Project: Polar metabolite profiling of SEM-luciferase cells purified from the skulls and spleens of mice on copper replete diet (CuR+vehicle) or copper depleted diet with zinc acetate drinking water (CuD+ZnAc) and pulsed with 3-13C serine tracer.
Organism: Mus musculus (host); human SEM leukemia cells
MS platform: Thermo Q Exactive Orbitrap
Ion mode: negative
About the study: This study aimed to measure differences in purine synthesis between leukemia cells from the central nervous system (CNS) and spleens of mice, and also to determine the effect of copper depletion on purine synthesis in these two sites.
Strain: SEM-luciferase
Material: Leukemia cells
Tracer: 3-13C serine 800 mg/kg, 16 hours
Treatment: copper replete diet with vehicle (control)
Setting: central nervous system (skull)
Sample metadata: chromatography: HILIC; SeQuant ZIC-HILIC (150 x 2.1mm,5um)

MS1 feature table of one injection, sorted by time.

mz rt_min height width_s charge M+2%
127.004 5.58 1.7e6 26 - -
605.004 5.58 6.1e5 30 - -
152.036 5.58 6.0e5 17 - -
429.936 5.58 3.9e5 12 - -
102.056 5.58 3.0e5 23 - -
216.016 5.60 2.0e6 12 - -
221.013 5.60 9.2e5 10 - -
243.063 5.60 7.3e5 29 - -
503.197 5.60 6.9e5 18 - -
246.024 5.60 6.7e5 22 - -
144.031 5.60 5.4e5 71 - -
401.059 5.60 5.2e5 16 - -
73.030 5.60 5.1e5 17 - -
158.062 5.60 4.0e5 14 - -
196.041 5.60 3.6e5 8 - -
136.994 5.60 3.4e5 6 - -
282.056 5.60 3.3e5 9 - -
181.012 5.60 3.2e5 13 - -
199.023 5.60 2.7e5 14 - -
172.026 5.62 1.0e6 14 - -
128.072 5.62 8.8e5 20 - -
316.041 5.62 8.5e5 33 - -
259.046 5.62 4.9e5 20 - -
274.000 5.62 4.7e5 15 - -
337.043 5.62 3.7e5 7 - -
395.039 5.62 3.3e5 9 - -
759.975 5.64 4.0e6 71 - -
363.998 5.64 3.5e6 60 - -
383.049 5.64 2.4e6 21 - -
330.048 5.64 1.6e6 5 - -
338.959 5.64 9.0e5 18 - -
228.994 5.64 8.3e5 23 - -
425.005 5.64 8.2e5 20 - -
116.983 5.64 7.9e5 35 - -
384.977 5.64 5.9e5 23 - -
175.014 5.64 4.0e5 16 - -
321.002 5.64 3.7e5 13 - -
835.909 5.64 2.8e5 22 - -
257.869 5.64 2.2e5 8 - -
780.952 5.66 4.1e5 13 - -
